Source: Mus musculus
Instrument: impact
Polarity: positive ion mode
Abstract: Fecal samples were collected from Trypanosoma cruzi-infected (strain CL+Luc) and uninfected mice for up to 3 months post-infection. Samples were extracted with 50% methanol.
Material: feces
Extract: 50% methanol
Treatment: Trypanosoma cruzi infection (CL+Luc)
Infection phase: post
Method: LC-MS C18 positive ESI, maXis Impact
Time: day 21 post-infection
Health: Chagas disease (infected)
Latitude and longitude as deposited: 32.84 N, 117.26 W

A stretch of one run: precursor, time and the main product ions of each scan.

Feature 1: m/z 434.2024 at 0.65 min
{110.0749, 13}; {127.0917, 25}; {130.0902, 13}; {151.0926, 14}; {153.0471, 14}; {155.1266, 13}; {162.0614, 36}; {166.0916, 15}; {169.0999, 100}; {170.1023, 23}; {201.0733, 50}; {220.1104, 13}; {235.0596, 26}; {240.1725, 13}; {257.1994, 20}; {264.0373, 15}; {266.0987, 19}; {272.1406, 17}; {297.0528, 13}; {306.1282, 19}; {323.1606, 30}; {324.0929, 13}; {347.1598, 15}; {374.1691, 15}; {375.1756, 13}; {392.1793, 38}; {416.1773, 19}; {417.1801, 15}

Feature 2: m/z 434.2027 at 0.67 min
{72.0850, 21}; {112.0431, 12}; {120.0848, 22}; {127.0904, 14}; {130.0903, 17}; {146.0335, 15}; {151.0921, 17}; {162.0591, 18}; {166.0912, 24}; {169.1019, 97}; {186.0823, 12}; {201.0742, 100}; {202.0719, 20}; {203.0685, 15}; {218.0956, 17}; {230.1372, 12}; {240.0509, 12}; {240.1714, 17}; {243.0582, 14}; {257.2000, 15}; {266.1008, 13}; {272.1487, 20}; {306.1320, 22}; {323.1587, 28}; {374.1686, 14}; {392.1811, 37}; {416.1815, 29}; {417.1641, 19}

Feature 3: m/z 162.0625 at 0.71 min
{79.0593, 17}; {89.0433, 57}; {91.0579, 12}; {93.0762, 7}; {95.0544, 13}; {100.0277, 8}; {103.0272, 6}; {103.0595, 42}; {104.0543, 31}; {105.0519, 28}; {106.0687, 14}; {107.0545, 23}; {115.0474, 7}; {116.0539, 100}; {117.0593, 17}; {118.0405, 8}; {120.0854, 56}; {121.0333, 6}; {132.0481, 12}; {133.0566, 34}; {134.0632, 44}; {135.0675, 6}; {137.0598, 6}; {144.0507, 36}; {145.0547, 10}; {159.0340, 28}; {159.0731, 8}; {160.0448, 13}

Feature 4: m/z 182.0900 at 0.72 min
{77.0453, 6}; {84.0863, 6}; {91.0590, 100}; {92.0609, 9}; {95.0536, 35}; {97.9742, 18}; {104.0544, 5}; {105.0493, 13}; {107.0533, 24}; {110.0646, 8}; {113.0192, 5}; {113.9679, 7}; {115.9843, 5}; {116.0546, 11}; {117.0605, 5}; {119.0533, 61}; {120.0484, 5}; {122.0303, 5}; {122.0660, 5}; {123.0486, 43}; {133.0562, 8}; {136.0796, 67}; {138.0586, 6}; {147.0488, 6}; {148.0432, 72}; {149.0426, 6}; {166.0548, 17}; {180.1062, 6}

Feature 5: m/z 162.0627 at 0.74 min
{79.0596, 13}; {89.0436, 48}; {90.0402, 8}; {91.0582, 9}; {95.0536, 11}; {103.0308, 6}; {103.0591, 35}; {104.0537, 28}; {105.0324, 7}; {105.0527, 19}; {106.0476, 6}; {106.0698, 7}; {107.0537, 23}; {109.0267, 7}; {116.0532, 100}; {117.0404, 9}; {117.0593, 16}; {120.0856, 37}; {122.0413, 6}; {132.0494, 10}; {133.0562, 31}; {134.0635, 56}; {137.0632, 6}; {144.0499, 32}; {145.0541, 9}; {159.0370, 17}; {160.0452, 6}; {162.0596, 53}

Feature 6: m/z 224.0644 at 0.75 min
{106.0690, 4}; {107.0533, 3}; {116.0537, 12}; {117.0591, 2}; {134.0642, 24}; {136.0435, 2}; {144.0488, 20}; {162.0589, 100}; {163.0616, 5}; {164.0387, 9}

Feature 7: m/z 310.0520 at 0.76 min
{84.0867, 10}; {116.0752, 6}; {119.0534, 6}; {134.0614, 7}; {136.0784, 13}; {137.1090, 5}; {147.0473, 6}; {150.0600, 14}; {162.0588, 17}; {166.0888, 6}; {182.0857, 7}; {187.0463, 5}; {196.0629, 5}; {201.9853, 11}; {204.0414, 7}; {213.0490, 7}; {213.1264, 8}; {219.9948, 53}; {222.0289, 9}; {238.0045, 100}; {238.0576, 9}; {239.0076, 8}; {239.0613, 5}; {250.0206, 12}; {252.0207, 6}; {256.0155, 39}; {264.0385, 13}; {308.2012, 11}

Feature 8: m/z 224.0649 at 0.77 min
{106.0696, 5}; {107.0537, 4}; {116.0534, 15}; {134.0640, 24}; {144.0493, 17}; {162.0591, 100}; {163.0622, 7}; {164.0379, 9}

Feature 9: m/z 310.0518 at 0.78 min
{70.0708, 7}; {98.9807, 6}; {110.0716, 7}; {120.0860, 12}; {123.0489, 6}; {136.0819, 9}; {150.0583, 10}; {162.0591, 24}; {165.0591, 19}; {165.1011, 6}; {166.0849, 6}; {178.0554, 5}; {188.0382, 5}; {199.0458, 5}; {201.9847, 11}; {204.0290, 7}; {208.0454, 5}; {213.0488, 5}; {219.9954, 59}; {220.0498, 7}; {238.0063, 100}; {238.0608, 10}; {239.0098, 6}; {240.0372, 6}; {250.0218, 14}; {256.0165, 33}; {264.0411, 14}; {308.2005, 8}

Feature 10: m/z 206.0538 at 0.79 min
{77.0453, 6}; {84.0503, 8}; {84.0844, 9}; {89.0431, 8}; {91.0588, 7}; {96.0472, 6}; {98.0647, 6}; {98.9802, 6}; {106.0702, 11}; {107.0540, 19}; {116.0532, 32}; {117.0592, 7}; {120.0827, 6}; {134.0641, 33}; {138.0580, 7}; {144.0529, 31}; {145.0554, 5}; {148.0458, 6}; {156.9757, 7}; {158.1310, 10}; {162.0591, 100}; {163.0609, 6}; {174.9879, 7}; {204.1353, 5}

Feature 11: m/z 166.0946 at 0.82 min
{77.0437, 4}; {79.0596, 5}; {91.0590, 8}; {93.0744, 6}; {95.0539, 5}; {103.0587, 77}; {104.0617, 7}; {105.0492, 12}; {107.0538, 3}; {119.0768, 2}; {120.0850, 100}; {121.0881, 9}

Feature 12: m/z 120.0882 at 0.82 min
{70.0715, 3}; {77.0432, 41}; {80.0539, 3}; {91.0588, 49}; {93.0621, 4}; {95.0540, 30}; {102.0495, 11}; {103.0292, 3}; {103.0583, 99}; {104.0631, 14}; {105.0493, 100}; {106.0530, 6}; {118.0711, 8}; {120.0851, 23}

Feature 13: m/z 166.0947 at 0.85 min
{77.0437, 4}; {79.0594, 4}; {91.0587, 7}; {93.0745, 7}; {95.0540, 5}; {103.0587, 78}; {104.0619, 6}; {105.0493, 11}; {107.0532, 3}; {119.0767, 2}; {120.0849, 100}; {121.0882, 8}

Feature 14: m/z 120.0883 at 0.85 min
{77.0443, 26}; {78.0519, 3}; {91.0591, 44}; {92.0624, 7}; {93.0595, 3}; {95.0538, 29}; {96.0563, 4}; {102.0507, 11}; {103.0582, 100}; {104.0634, 12}; {105.0489, 65}; {106.0517, 10}; {117.0625, 4}; {118.0690, 10}

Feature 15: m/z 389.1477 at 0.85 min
{103.0586, 3}; {120.0849, 100}; {121.0881, 11}; {131.0535, 4}; {138.0591, 2}; {149.0633, 4}; {162.0593, 9}; {166.0900, 60}; {167.0930, 7}

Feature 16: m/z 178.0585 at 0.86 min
{70.0717, 8}; {81.0384, 6}; {91.0583, 7}; {104.0542, 9}; {106.0335, 11}; {109.0325, 5}; {113.0757, 5}; {115.0598, 7}; {132.0491, 16}; {133.0572, 11}; {136.0435, 8}; {150.0589, 100}; {160.0761, 12}; {162.0613, 11}

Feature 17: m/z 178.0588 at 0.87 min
{70.0699, 8}; {81.0359, 6}; {91.0221, 5}; {104.0517, 12}; {109.0326, 14}; {127.0445, 11}; {132.0481, 17}; {134.0645, 6}; {136.0461, 6}; {150.0586, 100}; {151.0635, 11}; {152.0403, 8}; {160.0830, 8}; {174.0128, 6}

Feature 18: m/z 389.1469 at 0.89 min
{103.0587, 2}; {120.0848, 100}; {121.0878, 13}; {131.0535, 5}; {149.0644, 6}; {162.0588, 11}; {166.0897, 68}; {167.0938, 9}; {186.0781, 2}; {204.0909, 3}

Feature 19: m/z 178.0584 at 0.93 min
{81.0390, 14}; {91.0229, 11}; {104.0527, 7}; {105.0490, 7}; {106.0330, 14}; {109.0326, 5}; {132.0486, 21}; {133.0548, 6}; {150.0593, 100}; {160.0530, 7}; {178.0549, 11}

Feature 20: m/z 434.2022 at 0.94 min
{72.0855, 11}; {120.0850, 23}; {127.0899, 30}; {151.0905, 14}; {153.0441, 14}; {159.0620, 20}; {166.0900, 14}; {169.1003, 100}; {170.1046, 13}; {173.0794, 11}; {183.1169, 19}; {198.1633, 13}; {201.0722, 76}; {235.0607, 15}; {240.1739, 15}; {257.1991, 25}; {266.1024, 15}; {272.1440, 16}; {289.1720, 25}; {304.1187, 13}; {306.1334, 22}; {323.1593, 35}; {374.1706, 16}; {375.1590, 14}; {392.1819, 46}; {393.1819, 13}; {416.1812, 26}; {417.1624, 15}

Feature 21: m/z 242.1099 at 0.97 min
{81.0374, 6}; {84.0853, 5}; {84.9641, 4}; {103.0604, 6}; {107.0576, 3}; {108.0477, 6}; {110.0749, 4}; {120.0853, 37}; {124.0441, 3}; {127.0538, 16}; {132.0484, 13}; {133.0538, 5}; {136.0419, 3}; {150.0587, 100}; {151.0635, 13}; {152.0367, 3}; {160.0550, 4}; {161.0444, 4}; {162.0233, 4}; {162.0581, 20}; {163.0625, 5}; {166.0918, 3}; {178.0542, 8}

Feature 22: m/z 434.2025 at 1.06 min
{112.0449, 9}; {127.0909, 40}; {129.1436, 11}; {146.0306, 8}; {146.1706, 9}; {151.0901, 9}; {159.0634, 22}; {169.1009, 100}; {170.1046, 11}; {183.1185, 14}; {201.0728, 74}; {218.1001, 9}; {235.0615, 15}; {240.1734, 15}; {257.1982, 20}; {266.1011, 11}; {272.1475, 23}; {289.1736, 13}; {304.1180, 10}; {306.1299, 23}; {323.1594, 42}; {347.1605, 11}; {374.1673, 20}; {392.1800, 46}; {393.1843, 11}; {406.1946, 8}; {416.1812, 29}; {417.1685, 17}

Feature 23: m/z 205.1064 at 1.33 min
{103.0573, 9}; {118.0687, 12}; {128.0535, 33}; {129.0502, 6}; {132.0817, 6}; {144.0508, 5}; {144.0836, 7}; {146.0639, 100}; {148.0428, 6}; {162.0619, 10}

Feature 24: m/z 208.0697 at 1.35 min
{91.0591, 5}; {118.0685, 7}; {128.0536, 40}; {129.0555, 7}; {144.0481, 9}; {146.0638, 100}; {147.0669, 11}; {148.0432, 15}; {162.0590, 14}; {163.0646, 2}

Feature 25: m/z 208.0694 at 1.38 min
{91.0585, 5}; {103.0575, 5}; {118.0690, 9}; {128.0536, 42}; {129.0529, 4}; {144.0482, 6}; {146.0636, 100}; {147.0666, 8}; {148.0432, 11}; {162.0580, 12}

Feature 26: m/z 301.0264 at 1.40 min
{84.0860, 8}; {107.0530, 6}; {108.0724, 30}; {130.0673, 6}; {146.0646, 7}; {150.0576, 6}; {164.0267, 6}; {169.0665, 8}; {185.0868, 36}; {186.0938, 100}; {187.0964, 11}; {188.0724, 9}; {204.0354, 15}; {209.9887, 8}; {219.0447, 10}; {219.9737, 7}; {221.0631, 59}; {222.0638, 9}; {223.0583, 12}; {237.9843, 11}

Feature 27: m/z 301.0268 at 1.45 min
{84.0872, 7}; {107.0633, 16}; {108.0731, 30}; {128.0054, 7}; {130.0900, 9}; {154.0894, 7}; {169.0654, 5}; {170.0733, 8}; {185.0860, 44}; {186.0581, 6}; {186.0930, 100}; {187.0984, 11}; {202.1107, 9}; {204.0340, 12}; {206.0324, 8}; {214.0871, 6}; {219.0481, 16}; {221.0635, 85}; {222.0630, 10}; {223.0583, 18}

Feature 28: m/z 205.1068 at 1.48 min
{84.0851, 4}; {91.0594, 7}; {115.0585, 13}; {116.0561, 4}; {117.0629, 13}; {118.0689, 100}; {128.0536, 12}; {130.0696, 10}; {132.0844, 30}; {133.0868, 5}; {142.0687, 27}; {143.0772, 41}; {144.0483, 5}; {144.0841, 41}; {146.0638, 87}; {147.0663, 10}; {155.0669, 5}; {159.0949, 14}; {160.0820, 4}; {162.0633, 12}; {170.0631, 19}; {188.0746, 16}

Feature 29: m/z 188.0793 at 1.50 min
{91.0594, 27}; {115.0586, 44}; {116.0632, 6}; {117.0612, 19}; {118.0695, 100}; {118.9467, 7}; {119.0714, 7}; {128.0533, 5}; {142.0697, 28}; {143.0766, 88}; {144.0825, 26}; {146.0646, 42}; {147.0657, 6}; {155.0652, 13}; {170.0644, 15}

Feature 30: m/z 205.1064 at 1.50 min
{91.0589, 10}; {115.0592, 18}; {116.0666, 3}; {117.0647, 11}; {118.0691, 100}; {119.0734, 5}; {128.0638, 3}; {130.0690, 26}; {132.0854, 38}; {133.0818, 2}; {142.0688, 20}; {143.0766, 45}; {144.0490, 3}; {144.0844, 51}; {146.0638, 93}; {147.0681, 5}; {155.0657, 3}; {159.0963, 18}; {160.0778, 3}; {162.0584, 5}; {170.0641, 18}; {188.0739, 16}

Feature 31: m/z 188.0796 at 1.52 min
{91.0588, 19}; {115.0582, 32}; {116.0630, 9}; {117.0620, 19}; {118.0691, 100}; {118.9462, 3}; {118.9702, 2}; {119.0718, 5}; {128.0570, 3}; {140.0520, 2}; {142.0689, 25}; {143.0769, 76}; {144.0489, 4}; {144.0839, 29}; {145.0723, 2}; {145.0878, 4}; {146.0640, 35}; {147.0683, 3}; {155.0637, 6}; {170.0641, 10}

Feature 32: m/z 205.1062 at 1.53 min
{91.0585, 8}; {115.0582, 18}; {116.0609, 3}; {117.0625, 13}; {118.0691, 99}; {119.0727, 5}; {130.0700, 19}; {132.0845, 29}; {140.0539, 2}; {142.0690, 25}; {143.0764, 51}; {144.0492, 3}; {144.0841, 43}; {145.0876, 4}; {146.0636, 100}; {147.0676, 6}; {155.0645, 4}; {159.0956, 20}; {160.0802, 5}; {170.0637, 21}; {171.0682, 3}; {188.0744, 15}

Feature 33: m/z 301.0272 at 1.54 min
{86.1005, 6}; {107.0666, 8}; {108.0727, 14}; {146.0661, 5}; {164.0312, 5}; {169.0660, 7}; {185.0851, 42}; {186.0931, 100}; {187.0985, 8}; {204.0352, 19}; {221.0621, 53}; {222.0662, 10}; {223.0617, 14}; {276.0799, 6}

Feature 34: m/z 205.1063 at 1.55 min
{91.0588, 10}; {115.0583, 21}; {116.0638, 4}; {117.0622, 18}; {118.0693, 100}; {119.0718, 7}; {130.0690, 24}; {132.0844, 32}; {133.0881, 3}; {142.0689, 23}; {143.0770, 51}; {144.0477, 3}; {144.0842, 48}; {145.0866, 3}; {146.0640, 92}; {147.0668, 6}; {155.0645, 5}; {159.0962, 17}; {160.0794, 3}; {170.0632, 19}; {188.0737, 16}

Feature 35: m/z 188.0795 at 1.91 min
{91.0589, 19}; {115.0583, 36}; {116.0643, 10}; {117.0630, 21}; {118.0692, 100}; {119.0717, 5}; {141.0629, 2}; {142.0695, 25}; {143.0766, 83}; {144.0844, 30}; {146.0645, 35}; {147.0677, 3}; {155.0636, 6}; {170.0639, 12}

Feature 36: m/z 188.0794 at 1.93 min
{91.0589, 21}; {115.0586, 41}; {116.0636, 10}; {117.0634, 21}; {118.0696, 100}; {119.0728, 6}; {127.0594, 2}; {142.0686, 32}; {143.0768, 85}; {144.0843, 29}; {145.0888, 3}; {146.0639, 38}; {147.0679, 3}; {155.0642, 8}; {170.0643, 12}

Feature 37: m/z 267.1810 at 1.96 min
{84.0876, 3}; {120.0830, 5}; {122.0419, 7}; {137.0639, 100}; {138.0663, 5}; {146.0643, 3}; {179.0739, 12}; {193.0207, 3}; {250.1470, 14}

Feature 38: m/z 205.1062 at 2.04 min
{91.0594, 8}; {115.0585, 20}; {116.0623, 3}; {117.0627, 15}; {118.0693, 100}; {119.0723, 6}; {130.0690, 21}; {131.0731, 3}; {132.0850, 33}; {133.0877, 3}; {142.0690, 25}; {143.0765, 46}; {144.0844, 45}; {145.0877, 3}; {146.0640, 89}; {147.0667, 7}; {155.0643, 5}; {159.0957, 17}; {160.0810, 3}; {170.0635, 19}; {188.0745, 15}

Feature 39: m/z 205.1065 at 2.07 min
{91.0587, 9}; {115.0585, 21}; {116.0603, 3}; {117.0631, 15}; {118.0693, 100}; {119.0721, 6}; {130.0691, 22}; {131.0736, 2}; {132.0849, 34}; {142.0691, 27}; {143.0769, 49}; {144.0842, 44}; {145.0886, 4}; {146.0640, 94}; {147.0681, 8}; {155.0641, 4}; {159.0958, 18}; {160.0804, 3}; {170.0639, 19}; {171.0666, 2}; {188.0738, 12}

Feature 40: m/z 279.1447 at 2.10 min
{70.0708, 5}; {84.0854, 4}; {91.0598, 19}; {100.0799, 17}; {107.0536, 5}; {110.0747, 3}; {114.0589, 3}; {116.0742, 21}; {118.0926, 4}; {119.0535, 28}; {120.0886, 3}; {136.0798, 100}; {137.0840, 6}; {146.0642, 3}; {149.0279, 3}

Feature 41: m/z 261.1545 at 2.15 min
{69.0744, 8}; {84.0490, 91}; {85.0555, 7}; {86.1013, 100}; {102.0591, 10}; {114.0583, 5}; {120.0870, 8}; {130.0524, 21}; {130.0905, 6}; {132.0854, 7}; {132.1077, 28}; {142.0533, 17}; {143.1225, 5}; {152.1107, 10}; {159.0950, 6}; {169.0882, 8}; {170.1202, 16}; {198.1167, 23}; {239.0228, 5}; {244.1204, 12}

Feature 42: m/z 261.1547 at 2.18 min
{84.0494, 100}; {85.0534, 6}; {86.1013, 70}; {100.0270, 3}; {102.0603, 10}; {130.0536, 21}; {132.1059, 31}; {138.0956, 3}; {142.0539, 22}; {144.0842, 5}; {146.0628, 4}; {152.1107, 5}; {159.0967, 4}; {169.0914, 9}; {170.1221, 14}; {197.1307, 4}; {198.1165, 36}; {244.1215, 17}

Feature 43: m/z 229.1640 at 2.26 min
{69.0761, 11}; {70.0711, 40}; {84.0878, 5}; {86.1015, 57}; {87.1053, 6}; {116.0746, 100}; {123.0467, 4}; {149.0654, 6}

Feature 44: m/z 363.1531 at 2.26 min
{84.0849, 7}; {86.0398, 27}; {111.0617, 7}; {116.0746, 5}; {130.0888, 6}; {141.0643, 5}; {144.0838, 7}; {150.0587, 5}; {231.0810, 5}; {260.1049, 29}; {261.1093, 8}; {278.1151, 46}; {279.1207, 5}; {304.0962, 100}; {305.0962, 15}

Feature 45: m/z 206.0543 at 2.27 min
{84.0863, 5}; {104.0531, 6}; {115.0592, 7}; {118.0688, 21}; {119.0713, 8}; {130.0689, 11}; {132.0493, 60}; {132.0843, 6}; {133.0517, 7}; {143.0736, 10}; {144.0851, 10}; {146.0639, 19}; {148.0417, 11}; {159.0992, 8}; {160.0437, 10}; {160.0973, 6}; {162.0584, 8}; {170.0669, 8}; {178.0541, 100}; {179.0575, 10}

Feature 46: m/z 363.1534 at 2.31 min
{84.0849, 2}; {86.0402, 19}; {86.1024, 3}; {110.0757, 2}; {111.0586, 5}; {113.0765, 3}; {120.0873, 2}; {136.0804, 3}; {141.0689, 4}; {144.0738, 2}; {148.0436, 2}; {150.0585, 5}; {167.1155, 2}; {176.0755, 4}; {205.0998, 3}; {219.0786, 2}; {231.0797, 2}; {232.1116, 8}; {260.1054, 35}; {261.1047, 3}; {276.1019, 5}; {278.0760, 2}; {278.1175, 27}; {279.1197, 7}; {285.1053, 2}; {304.0959, 100}; {305.0988, 12}; {306.1039, 3}

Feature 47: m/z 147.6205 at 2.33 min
{72.0872, 6}; {77.0429, 6}; {84.0864, 8}; {95.0534, 5}; {105.0494, 18}; {107.0537, 100}; {108.0577, 10}; {146.0651, 5}

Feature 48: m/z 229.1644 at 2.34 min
{69.0731, 4}; {70.0707, 29}; {71.0747, 2}; {72.0869, 8}; {84.0867, 6}; {86.1012, 57}; {110.0791, 2}; {116.0750, 100}; {117.0563, 3}; {117.0764, 5}; {123.0482, 7}; {130.0866, 3}; {136.0826, 3}; {149.0644, 9}; {168.0865, 3}

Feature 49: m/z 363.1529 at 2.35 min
{86.0397, 13}; {111.0596, 4}; {113.0761, 5}; {140.0478, 2}; {140.0747, 3}; {144.0850, 4}; {150.0597, 11}; {159.0782, 3}; {176.0758, 3}; {205.1011, 5}; {231.0807, 4}; {232.1122, 6}; {233.0936, 3}; {260.1051, 24}; {261.1063, 3}; {278.0742, 3}; {278.1168, 37}; {279.1174, 9}; {280.1277, 4}; {285.1046, 5}; {304.0951, 100}; {305.0959, 11}; {306.1006, 3}; {318.1499, 3}; {346.1185, 2}

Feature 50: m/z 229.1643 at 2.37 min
{69.0743, 5}; {70.0704, 30}; {72.0853, 6}; {84.0855, 2}; {86.1014, 61}; {87.1069, 2}; {107.0549, 2}; {116.0748, 100}; {117.0764, 3}; {121.0713, 3}; {123.0466, 5}; {149.0650, 8}; {182.1211, 5}

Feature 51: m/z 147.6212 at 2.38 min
{72.0869, 6}; {77.0440, 7}; {78.0500, 3}; {79.0591, 3}; {84.0861, 13}; {91.0599, 7}; {95.0542, 13}; {105.0483, 20}; {107.0532, 100}; {108.0555, 7}; {112.1169, 5}; {121.0671, 5}; {146.0650, 5}
